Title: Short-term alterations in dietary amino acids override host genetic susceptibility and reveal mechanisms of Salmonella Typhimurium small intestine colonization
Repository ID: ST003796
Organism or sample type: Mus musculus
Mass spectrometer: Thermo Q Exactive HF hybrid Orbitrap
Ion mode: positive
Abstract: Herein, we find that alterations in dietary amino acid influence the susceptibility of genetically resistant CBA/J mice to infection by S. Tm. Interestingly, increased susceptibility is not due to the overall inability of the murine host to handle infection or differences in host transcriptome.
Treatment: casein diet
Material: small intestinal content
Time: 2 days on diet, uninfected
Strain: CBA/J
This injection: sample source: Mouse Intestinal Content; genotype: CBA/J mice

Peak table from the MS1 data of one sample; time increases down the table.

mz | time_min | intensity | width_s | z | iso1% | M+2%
628.405 | 1.54 | 6.8e5 | 2 | 1 | 35 | -
540.335 | 1.54 | 6.5e5 | 3 | - | - | -
412.306 | 1.54 | 6.2e5 | 2 | 1 | 42 | -
375.329 | 1.54 | 6.1e5 | 4 | - | - | -
85.029 | 1.54 | 6.1e5 | 2 | - | - | -
607.349 | 1.54 | 5.5e5 | 4 | - | - | -
105.070 | 1.54 | 5.4e5 | 6 | - | - | -
357.182 | 1.54 | 5.4e5 | 4 | - | - | -
641.318 | 1.54 | 5.4e5 | 5 | 1 | 33 | -
626.426 | 1.54 | 5.3e5 | 4 | 1 | 59 | -
382.259 | 1.54 | 5.2e5 | 3 | - | - | -
555.346 | 1.54 | 5.0e5 | 4 | - | - | -
415.321 | 1.54 | 4.8e5 | 2 | - | - | -
501.335 | 1.54 | 4.6e5 | 3 | - | - | -
439.282 | 1.54 | 4.4e5 | 3 | - | - | -
272.258 | 1.54 | 4.3e5 | 4 | - | - | -
532.294 | 1.54 | 4.3e5 | 5 | - | - | -
376.196 | 1.54 | 4.0e5 | 6 | - | - | -
656.436 | 1.54 | 4.0e5 | 4 | - | - | -
534.346 | 1.55 | 3.5e6 | 3 | 1 | 29 | -
568.340 | 1.55 | 3.3e6 | 4 | 1 | 35 | -
86.823 | 1.55 | 2.7e6 | 3 | - | - | -
598.432 | 1.55 | 2.6e6 | 4 | 1 | 42 | 9
364.321 | 1.55 | 1.7e6 | 4 | 1 | 27 | -
336.289 | 1.55 | 1.4e6 | 4 | - | - | -
86.824 | 1.55 | 1.4e6 | 4 | - | - | -
436.378 | 1.55 | 1.3e6 | 3 | 1 | 26 | -
546.309 | 1.55 | 1.2e6 | 6 | 1 | 39 | -
386.326 | 1.55 | 1.2e6 | 3 | 1 | 31 | -
377.209 | 1.55 | 1.1e6 | 4 | - | - | -
92.037 | 1.55 | 9.5e5 | 31 | - | - | -
189.148 | 1.55 | 9.4e5 | 4 | - | - | -
165.091 | 1.55 | 9.2e5 | 4 | - | - | -
642.421 | 1.55 | 8.7e5 | 3 | - | - | -
404.210 | 1.55 | 8.7e5 | 4 | - | - | -
468.368 | 1.55 | 8.6e5 | 3 | - | - | -
430.316 | 1.55 | 8.6e5 | 4 | 1 | 45 | -
300.290 | 1.55 | 8.4e5 | 3 | - | - | -
348.943 | 1.55 | 8.2e5 | 4 | - | - | -
470.384 | 1.55 | 8.1e5 | 3 | 1 | 44 | -
374.362 | 1.55 | 7.9e5 | 4 | - | - | -
345.665 | 1.55 | 7.6e5 | 4 | 2 | 39 | -
406.331 | 1.55 | 7.4e5 | 4 | - | - | -
548.371 | 1.55 | 7.2e5 | 4 | - | - | -
410.290 | 1.55 | 7.1e5 | 4 | - | - | -
640.405 | 1.55 | 7.0e5 | 2 | - | - | -
184.073 | 1.55 | 6.8e5 | 3 | - | - | -
454.353 | 1.55 | 6.7e5 | 4 | - | - | -
508.340 | 1.55 | 6.2e5 | 3 | 1 | 39 | -
188.128 | 1.55 | 6.0e5 | 3 | - | - | -
561.379 | 1.55 | 5.6e5 | 3 | - | - | -
416.228 | 1.55 | 5.6e5 | 3 | - | - | -
571.341 | 1.55 | 5.6e5 | 2 | 1 | 53 | -
114.091 | 1.55 | 5.3e5 | 3 | - | - | -
362.253 | 1.55 | 5.1e5 | 4 | - | - | -
285.206 | 1.55 | 4.6e5 | 3 | - | - | -
345.658 | 1.55 | 4.4e5 | 4 | - | - | -
578.336 | 1.55 | 4.2e5 | 5 | - | - | -
348.950 | 1.55 | 4.2e5 | 4 | - | - | -
463.305 | 1.55 | 4.1e5 | 2 | - | - | -
502.292 | 1.55 | 4.0e5 | 2 | - | - | -
482.324 | 1.55 | 3.1e6 | 4 | 1 | 24 | 12
591.317 | 1.55 | 2.6e6 | 4 | 1 | 40 | -
494.324 | 1.55 | 2.1e6 | 4 | 1 | 22 | -
484.363 | 1.55 | 1.9e6 | 3 | 1 | 29 | -
510.355 | 1.55 | 1.8e6 | 4 | 1 | 37 | -
348.296 | 1.55 | 1.6e6 | 4 | - | - | -
346.292 | 1.55 | 9.7e5 | 3 | - | - | -
454.292 | 1.55 | 9.1e5 | 2 | 1 | 28 | -
350.268 | 1.55 | 9.1e5 | 3 | - | - | -
530.314 | 1.55 | 9.0e5 | 3 | - | - | -
605.333 | 1.55 | 7.9e5 | 3 | - | - | -
538.320 | 1.55 | 7.6e5 | 5 | 1 | 53 | -
428.210 | 1.55 | 7.2e5 | 4 | 1 | 38 | -
91.055 | 1.55 | 6.7e5 | 8 | - | - | -
420.274 | 1.55 | 6.5e5 | 3 | - | - | -
356.316 | 1.55 | 6.0e5 | 3 | - | - | -
379.224 | 1.55 | 5.9e5 | 4 | - | - | -
614.426 | 1.55 | 5.8e5 | 3 | - | - | -
526.292 | 1.55 | 5.7e5 | 2 | - | - | -
418.259 | 1.55 | 5.2e5 | 3 | - | - | -
613.414 | 1.55 | 5.0e5 | 4 | - | - | -
87.074 | 1.55 | 4.9e5 | 4 | - | - | -
580.393 | 1.55 | 4.7e5 | 2 | - | - | -
562.304 | 1.55 | 4.5e5 | 3 | - | - | -
585.270 | 1.55 | 4.3e5 | 5 | - | - | -
338.163 | 1.55 | 4.2e5 | 3 | - | - | -
478.292 | 1.55 | 4.2e5 | 4 | - | - | -
417.336 | 1.55 | 4.1e5 | 5 | - | - | -
342.300 | 1.55 | 2.0e6 | 4 | 1 | 24 | -
529.294 | 1.55 | 1.8e6 | 4 | - | - | -
385.346 | 1.55 | 9.5e5 | 4 | - | - | -
500.294 | 1.55 | 8.9e5 | 1 | - | - | -
478.262 | 1.55 | 8.7e5 | 8 | - | - | -
292.263 | 1.55 | 8.2e5 | 4 | - | - | -
223.154 | 1.55 | 6.0e5 | 3 | - | - | -
371.070 | 1.55 | 5.7e5 | 3 | - | - | -
543.328 | 1.55 | 5.2e5 | 3 | - | - | -
209.138 | 1.55 | 5.0e5 | 4 | - | - | -
554.314 | 1.55 | 5.0e5 | 3 | - | - | -
